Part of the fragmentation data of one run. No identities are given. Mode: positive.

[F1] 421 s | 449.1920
- Abundant: 299.1297
- Less abundant: 89.0610,135.0830,152.0571,152.0671,153.0631,185.0964,265.1350,281.1296,300.1304,419.1775,426.3535,431.2682,431.2873
- Low abundance: 119.0496,135.1248,197.1103,222.0727,223.0960,257.1425,266.2446,273.1468,281.1075,291.1790,335.2071,352.7180,367.2109,419.1600

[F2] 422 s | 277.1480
- Abundant: 93.0690,107.0912,149.1024,189.0955,201.0483,236.1412,249.1549,263.1823
- Less abundant: 93.0760,103.0555,107.0858,119.0869,123.0801,133.1039,135.0766,147.1102,164.1595,187.1197,187.1548,188.1479,190.1595,207.1539,223.1280,232.1087,246.0811,246.0915,248.1443,259.2000

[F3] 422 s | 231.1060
- Abundant: 85.0469,91.0536,118.0797,125.0167,131.0507,146.0947,148.1271,174.1221,178.0632,203.0813,217.1190,231.1063
- Less abundant: 93.0719,127.0516,134.0964,145.0870,147.1184,148.1109,160.1061,160.1151,161.1038,176.0658,185.1374,187.1259,191.0965,203.0647,215.0783,216.0644

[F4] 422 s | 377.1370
- Abundant: 135.0809,189.0925
- Less abundant: 107.0500,118.0731,121.0375,130.0622,130.0702,135.0900,144.0858,175.0825,192.0849,210.0893,217.0868,217.0976,218.0950,219.1024,235.0963,242.0946,248.1665,260.1102,287.1307,319.1321,320.1322,321.1478,333.1354,333.1529,334.1393,344.1294

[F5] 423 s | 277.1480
- Abundant: 91.0534,105.0765,107.0855,120.0844,137.0975,146.1066,201.0585,206.0899,218.0806,232.1689,234.0908,236.1325,246.1269,246.1369,249.1484,263.1750
- Less abundant: 93.0740,105.0681,111.0806,141.0771,148.1176,151.0766,159.1087,176.1111,176.1552,248.1545,249.1101,263.1647

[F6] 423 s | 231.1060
- Abundant: 128.0519,202.0779,216.0830,217.0622
- Less abundant: 93.0689,116.0641,119.0853,129.0495,131.0828,132.0845,143.0831,148.0843,148.9598,153.0450,162.0910,164.1130,166.0134,170.0754,175.1130,176.0612,176.0730,176.1169,189.1340,190.0653,191.0587,191.0663,203.1590,216.1526

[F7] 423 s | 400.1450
- Abundant: 382.1623
- Less abundant: 123.1123,210.0634,247.1781,275.0905,339.1282,383.1583,383.1710
- Low abundance: 159.0860,169.0698,171.1085,198.0578,211.1579,216.1726,226.1098,245.1019,273.0705,285.1573,313.1911,319.1852,330.1804,339.1070,340.1505,357.1064,359.1764,359.2107,370.1462,382.1976

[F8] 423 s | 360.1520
- Abundant: 135.0805,189.0926
- Less abundant: 107.0482,107.0551,121.0278,136.0887,161.0961,161.1059,190.0949,360.1517
- Low abundance: 93.0721,95.0478,136.0815,136.0954,160.0552,161.0608,161.0881,172.0831,191.0781,238.1264,244.1391,259.1272,269.1019,272.0923,284.2017,299.1863,315.1498,330.1825

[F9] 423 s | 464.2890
- Abundant: 70.0660,112.0849,112.0937,155.0897,155.0984,156.1046,160.0762,169.0841,293.2191,335.2204,350.1251,404.2068,434.1064,464.2922
- Less abundant: 145.0597,146.1029,155.0708,156.1490,239.1014,256.0998,257.0992,288.1163,297.1838,332.1823,369.0778,402.1783,405.2500,447.2317

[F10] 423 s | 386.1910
- Abundant: 110.0583,120.0095,121.0733,129.0692,133.0963,160.0726,162.0663,166.1243,176.1067,209.0961,209.1079,209.1275,215.1576,238.1562,243.1930,255.0934,257.1111,258.1021,294.1193,303.1252,304.2347,328.1156,343.1789,343.3007,355.1978,370.1538,372.1583,386.1928

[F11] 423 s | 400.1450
- Abundant: 382.1631
- Less abundant: 109.1065,114.0949,146.0860,172.1085,210.0594,244.1174,252.0296,282.1598,339.1173,359.2160,383.1695
- Low abundance: 103.0651,159.1188,184.0831,204.0971,207.1052,210.0724,232.1899,255.0897,274.1302,288.1315,311.1853,313.1376,319.1179,324.2795,360.1938,385.1407

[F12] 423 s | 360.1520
- Abundant: 135.0818,189.0928
- Less abundant: 107.0488,136.0813,161.0965,186.1546,190.0954,248.1275,261.1456,273.1924,360.1546
- Low abundance: 111.0823,119.0893,130.0695,133.0695,134.1125,144.0967,190.1042,210.8884,235.1814,256.1155,258.1062,279.1540,296.1682,300.2463,315.1937,342.2866,343.1864

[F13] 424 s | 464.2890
- Abundant: 70.0657,112.0861,153.0179,155.0931,335.2228,441.7028,464.2879
- Less abundant: 99.0430,109.1073,114.0985,135.0878,139.0312,145.0513,149.0900,160.0745,219.1067,235.1239,257.1096,260.0475,272.1397,280.1608,293.2089,293.2193,365.2157,400.1278,416.2132,435.2150,435.2455

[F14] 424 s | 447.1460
- Abundant: 416.1526,417.1546
- Less abundant: 152.0577,389.1405,430.2758
- Low abundance: 93.0728,115.0593,240.2358,286.0720,309.2782,373.1452,388.1485,390.3086,400.1218,401.1268,402.1360,415.1382,415.1567,432.1452,433.1673

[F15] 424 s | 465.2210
- Abundant: 335.2216,404.1049
- Less abundant: 112.1133,123.0816,153.0181,160.0807,198.0888,223.1242,235.1305,251.1237,317.2039,327.2755,336.2215,360.1233,376.1073,403.1033,405.0879,405.1135,407.1490,407.1812,410.2013,420.1866,433.2086
- Low abundance: 160.0714,406.2074,407.0769,411.2284,447.2486

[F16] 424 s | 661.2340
- Abundant: 156.8328,160.0725,160.0811,281.1263,335.2143,353.1408,354.0797,371.1497,410.8397,433.7334,501.1727,550.2100,569.2300,613.4087,631.2344,643.2628,643.2993
- Less abundant: 143.0750,259.1148,426.3185,499.1374,507.6030,510.8187,524.7084,541.9451,613.2335,615.2122,661.2270

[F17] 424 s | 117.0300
- Abundant: 89.0396,90.0480
- Less abundant: 77.0370,77.0446,91.0535,115.0487,115.0555
- Low abundance: 50.0170,51.0189,58.0689,63.0258

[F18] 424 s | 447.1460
- Abundant: 152.0581,416.1545
- Less abundant: 415.1482,417.1476,417.1653,430.2812
- Low abundance: 111.1062,145.0590,149.0248,149.1378,205.0213,214.0972,220.1431,240.2345,242.2341,243.2141,259.0912,264.1645,266.2621,347.1558,348.1595,374.1287,389.1402,400.1171,406.2019,416.0745,418.1603,426.1996

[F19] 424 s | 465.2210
- Abundant: 404.1035
- Less abundant: 153.0094,160.0779,222.1243,235.1354,244.1321,265.0815,272.1510,318.1562,335.2058,335.2219,336.2231,336.2508,405.0988,421.2184,422.1882
- Low abundance: 130.0639,135.0988,194.1656,225.0810,285.2380,305.2266,309.1539,346.2073,360.1201,403.1074,422.2787,448.1865

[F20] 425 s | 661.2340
- Abundant: 89.0627,157.0579,160.0819,176.0685,190.1311,230.1723,246.1172,386.6937,457.1657,484.8553,501.1680,502.2031,509.7133,539.1965,555.2474,569.2330,575.7494,624.2546
- Less abundant: 157.0822,232.1193,375.2841,380.7287,387.1129,479.5469,507.1805,516.6835,568.2397,583.2930

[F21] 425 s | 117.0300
- Abundant: 89.0384,90.0435
- Less abundant: 50.0069,51.0216,63.0243,77.0414,77.0462,90.0487,91.0619,115.0523,115.0591

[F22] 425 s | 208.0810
- Abundant: 84.9609,193.0893
- Less abundant: 107.0884,135.0816,152.0623,165.0743,192.0807,193.0658,194.0964,206.0875
- Low abundance: 105.0761,107.0845,109.1043,111.0418,121.0238,121.0909,123.0474,133.1029,148.1274,167.0708,168.0728,168.0890,177.0653,178.0720,181.0880,194.0775,196.0582,206.1033

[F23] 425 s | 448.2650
- Abundant: 152.0588
- Less abundant: 135.0328,243.1486,266.2243,344.1082,375.1279,417.1631,430.2755,430.2925,431.2826
- Low abundance: 109.0541,121.0986,145.0452,145.0543,153.0601,160.0750,163.0464,163.1201,194.0408,200.0788,285.1371,293.1481,333.1639,375.1702,376.8402,389.1626,432.3500,435.0615

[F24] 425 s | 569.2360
- Abundant: 160.0751
- Less abundant: 130.0702,139.0766,139.0844,149.0393,184.0741,205.1142,225.0452,225.0703,247.1561,261.0934,285.2330,290.1529,295.1101,311.2349,313.2109,318.1015,318.1630,341.2594,396.2464,430.2260,443.0390,453.1660,467.7197,486.1037,508.2243,528.9589,538.1993

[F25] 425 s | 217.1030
- Abundant: 91.0601,119.0851,121.0936,158.1025,160.1122,167.0821,175.1237,188.1059,189.1137,191.0783
- Less abundant: 91.0511,105.0684,117.0732,127.0563,132.0799,132.0932,133.0988,134.0933,142.0787,144.0531,144.0872,145.0857,145.0934,146.0949,157.1011,161.1139,163.0353,164.0634

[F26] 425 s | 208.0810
- Abundant: 84.9603,193.0872
- Less abundant: 105.0675,148.0508,165.0710,167.0708,191.0751,192.0724,192.0791,192.0907,193.0988,194.0915,194.1023,206.1001
- Low abundance: 91.0548,107.0923,108.0501,125.0601,150.0715,152.0607,166.1264,168.0824,179.0907,190.0750,194.0801,208.0842

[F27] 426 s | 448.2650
- Abundant: 152.0534,152.0618,430.2879
- Less abundant: 111.0994,160.0725,172.1195,173.1153,199.0795,205.1307,220.1043,245.1160,264.1680,266.1712,267.2107,268.1073,269.1118,270.1056,321.1766,351.1693,357.1230,368.2180,384.1613,390.1618,407.2451,417.1364,417.1590,430.2707,430.3332

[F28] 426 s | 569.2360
- Abundant: 160.0784,170.1597,174.0617,184.0684,184.0788,207.1886,217.1166,257.0394,275.1274,357.0804,374.0276,389.2616,402.0852,415.1667,418.1620,425.1083,426.2520,441.1223,446.2650,456.1092,471.2255,491.2851,496.2095,503.1625,508.2200,510.2160,538.3032,554.1634

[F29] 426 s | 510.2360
- Abundant: 299.1287
- Less abundant: 133.0866,135.0788,135.0901,184.0742,265.0968,265.1121,300.1349
- Low abundance: 89.0609,133.1014,136.0071,149.0243,157.1040,160.0782,177.1126,183.0826,207.0726,229.0544,260.1819,264.0957,265.1722,266.1022,287.1120,300.1167,306.1885,314.1674,345.1316,391.7476

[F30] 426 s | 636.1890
- Abundant: 474.1526
- Less abundant: 357.0897,358.1026,475.1476,475.1728
- Low abundance: 160.0758,180.1096,184.0772,359.0993,359.1121,446.2036,459.1342,476.1573,488.1736,503.1344,514.1504,519.1426,520.1494,577.7162

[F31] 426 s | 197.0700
- Abundant: 140.0303
- Less abundant: 111.0273,141.0360,182.0940
- Low abundance: 71.0879,77.0439,97.0175,98.0177,99.0303,101.0138,109.0202,112.0372,126.0152,127.0283,141.0460,141.0685,141.0751,142.0409,153.0388,153.0785,154.0580,156.0833,156.0946,167.0779,168.0830,182.0854,182.1105,183.1055

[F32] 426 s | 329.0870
- Abundant: 298.0974
- Less abundant: 258.0821,271.0853,271.1004,299.1007
- Low abundance: 114.0277,116.0732,159.1223,166.1209,167.0636,185.0939,185.1324,194.1173,195.1208,217.0688,268.1233,270.1035,270.2492,272.0981,280.0926,281.1008,282.1017,297.0809,297.1010,311.1044,311.2534,312.2661,315.0804

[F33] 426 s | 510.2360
- Abundant: 299.1299
- Less abundant: 135.0869,265.1078,300.1333
- Low abundance: 89.0601,104.1094,133.0846,133.0948,135.0785,151.0873,160.0775,207.0640,207.0746,211.1150,255.1505,305.1068,317.2383,331.1524,431.6588,437.2499,453.1188,493.2874

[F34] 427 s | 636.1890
- Abundant: 474.1521
- Less abundant: 358.0969,358.1103,475.1544,475.1739
- Low abundance: 160.0795,189.0974,229.1515,345.0959,357.0836,357.0976,357.1196,359.1104,458.2615,460.1190,499.2078,503.1610,507.2790,510.3094,517.1559,520.1443,520.1693,521.1680,526.8173,541.2084,559.2435,578.0974,628.9720

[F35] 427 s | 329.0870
- Abundant: 298.0984
- Less abundant: 258.0771,271.0889,299.1004,299.1141,312.2714
- Low abundance: 95.0872,100.0057,109.1075,118.0681,133.1092,134.0977,153.0733,157.0494,161.0812,162.0988,220.1160,260.2174,267.0999,272.0919,281.1032,296.0786,297.0866,297.1308,311.1526,314.1491,315.1122,329.0892

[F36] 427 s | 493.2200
- Abundant: 299.1296
- Less abundant: 160.0757,300.1353,413.2631,445.2235
- Low abundance: 130.0735,135.0831,152.0545,181.1232,211.1076,231.1873,251.0798,265.1829,268.0956,282.1167,284.1095,288.1242,290.2227,300.1246,334.2218,379.0904,405.1576,405.3074,429.1396,433.2249,462.1828,475.2068,493.2256

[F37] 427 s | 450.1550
- Abundant: 388.1458,419.1659
- Less abundant: 183.0944,369.2196,373.1211,389.1551,420.1709
- Low abundance: 98.1020,117.0585,159.1084,182.1619,183.1072,227.1064,237.1085,244.1022,257.1121,264.1820,345.3406,369.2410,372.1073,374.1197,374.1359,389.1385,402.1504,406.2429,420.1082,420.1546,420.2138

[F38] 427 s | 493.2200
- Abundant: 160.0739,299.1263
- Less abundant: 112.1221,121.0294,121.0697,135.0818,135.0921,144.0818,165.1332,181.1036,211.1129,236.1131,245.0758,261.1424,261.1748,264.1606,300.1298,334.1523,377.1831,405.2339,414.2348,420.1813,452.1172,464.1586,465.2524,475.3230,476.2805,493.2202

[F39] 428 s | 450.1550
- Abundant: 369.2235,388.1447,388.1581,419.1630
- Less abundant: 183.0974,273.1108,356.1182,373.1238,389.1449,392.1505,420.1684
- Low abundance: 123.0890,125.0966,129.1054,153.0817,174.1181,183.0883,207.0721,257.1106,262.9638,290.0990,311.1588,321.1594,374.1211,389.1167,392.1707,418.1755,432.3277

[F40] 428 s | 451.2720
- Abundant: 183.0954,283.9994,369.2151,369.2298,389.1479,451.2699
- Less abundant: 124.0822,128.0509,130.0705,155.1078,158.0990,160.0824,161.0800,188.0786,199.0968,226.1514,232.0951,288.1480,288.2355,309.1814,335.2219,337.2418,370.2216,378.1754,388.1494,421.1871,433.3022,434.2447

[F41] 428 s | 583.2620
- Abundant: 424.2208,583.2697
- Less abundant: 160.0672,160.0848,209.0532,219.1598,228.0940,233.0183,273.0794,287.1230,311.1487,313.2047,315.2004,333.2030,334.2111,351.2151,381.2013,392.0844,409.1885,421.3329,424.1993,425.1378,425.2208,428.1670,437.2258,454.2401,565.3062,566.2933

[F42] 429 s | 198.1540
- Abundant: 116.1098,183.1048
- Less abundant: 83.0812,83.0870,91.0537,105.0145,116.9821,130.0675,141.0731,141.0816,143.0847,144.0793,144.0864,154.0730,155.0841,156.0808,168.0810,168.1022,169.0935,169.1045,170.1051,171.0787,171.1130,182.1005,184.1081,184.1198,196.1103,196.1183

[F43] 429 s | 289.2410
- Abundant: 81.0767,117.0800,144.0480,186.0818,220.1047,243.2547,257.1089,257.1339,258.1104,259.1061
- Less abundant: 69.0771,70.0742,91.0520,107.0295,109.0650,123.0779,141.0749,153.1540,180.0509,207.1124,207.1995,232.0591,242.1042,242.9955,246.1419,256.1093,271.2137,272.2374

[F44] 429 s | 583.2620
- Abundant: 424.2204
- Less abundant: 160.0754,201.0910,267.1323,334.2056,343.1127,351.2145,381.1978,438.2285,453.3103,472.2201,508.1983,583.2632
- Low abundance: 145.0636,211.0940,304.1591,315.1901,327.1511,381.2133,391.1594,395.1649,395.1953,407.0912,460.1600,467.2046,471.6713,498.8072,553.3018

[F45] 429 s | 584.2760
- Abundant: 424.2174
- Less abundant: 160.0742,160.0822,162.1371,179.0823,228.0905,236.0568,240.1387,271.1244,279.1578,281.9342,303.0754,307.1977,347.2361,381.2101,391.1778,425.2231,425.8506,517.3668,554.2817,567.1907
- Low abundance: 167.0063,253.1627,480.2719,540.2512,567.1600,568.1855,576.2776

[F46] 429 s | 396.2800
- Abundant: 104.1076,163.1170,191.1253,255.1092,269.1844,336.1705,396.2761
- Less abundant: 81.0733,114.0987,156.0928,160.0876,163.1581,173.1295,237.1279,255.0960,276.2112,279.1512,279.1611,297.1266,301.0946,308.0762,316.1164,334.2017,343.1609,351.2477,355.1234,363.1542,379.1858

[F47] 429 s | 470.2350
- Abundant: 149.0252,200.0816,265.1098,328.2521,328.2651,470.2345
- Less abundant: 117.0566,129.0627,158.1036,160.0708,160.0799,173.1016,189.0503,200.0680,207.0781,229.0730,240.1256,240.2285,246.1742,266.1801,269.1274,294.1489,329.2507,329.2716,339.1806,356.1946,404.1502,454.2970

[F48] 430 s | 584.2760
- Abundant: 160.0757,175.1139,263.1616,381.2053,424.2086,424.2265,425.2141
- Less abundant: 121.0620,121.0719,150.0210,160.0880,184.0904,217.1978,229.0639,232.1729,286.1713,309.1905,326.1676,415.2564,425.1851,466.1996,476.2203,498.2708,525.0529,538.1934,540.2942,543.1453,550.2383

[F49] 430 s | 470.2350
- Abundant: 157.0614,173.1435,200.0702,207.0629,236.1521,240.2350,328.2454,328.2544
- Less abundant: 112.0836,136.0497,184.0702,184.0792,185.0427,194.0923,201.0690,202.1315,237.1451,254.1925,266.1131,286.1807,359.1915,366.2379,368.1743,391.2404,409.1509,440.2097,442.6912,470.2363

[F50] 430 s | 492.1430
- Abundant: 461.1445
- Less abundant: 209.0438,370.0899,462.1501
- Low abundance: 95.0669,131.0541,132.0874,145.0504,160.0802,160.0866,169.0461,172.0376,210.0494,210.0581,252.0639,261.0851,266.0774,270.1139,275.1029,280.0665,300.0914,308.1333,314.0584,331.1770,393.0650,430.1252,459.2179,474.2187

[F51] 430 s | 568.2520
- Abundant: 299.1293
- Less abundant: 103.0405,131.0699,300.1267,300.1394,313.1465
- Low abundance: 112.1140,130.0681,131.0788,133.0873,133.0964,135.0803,147.0697,160.0819,184.0770,192.1385,206.0887,211.1168,234.0950,237.0998,314.1422,317.2709,323.1458,343.1589,408.2155,409.2268,536.2942,541.2993

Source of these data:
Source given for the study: cover crops
Preparation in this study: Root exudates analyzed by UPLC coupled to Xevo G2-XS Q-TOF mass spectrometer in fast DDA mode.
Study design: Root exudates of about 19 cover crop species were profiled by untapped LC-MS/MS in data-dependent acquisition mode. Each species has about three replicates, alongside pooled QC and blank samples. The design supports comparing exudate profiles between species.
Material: root exudate
Study: CoverCrop RootExudates LCMS/MS DDA
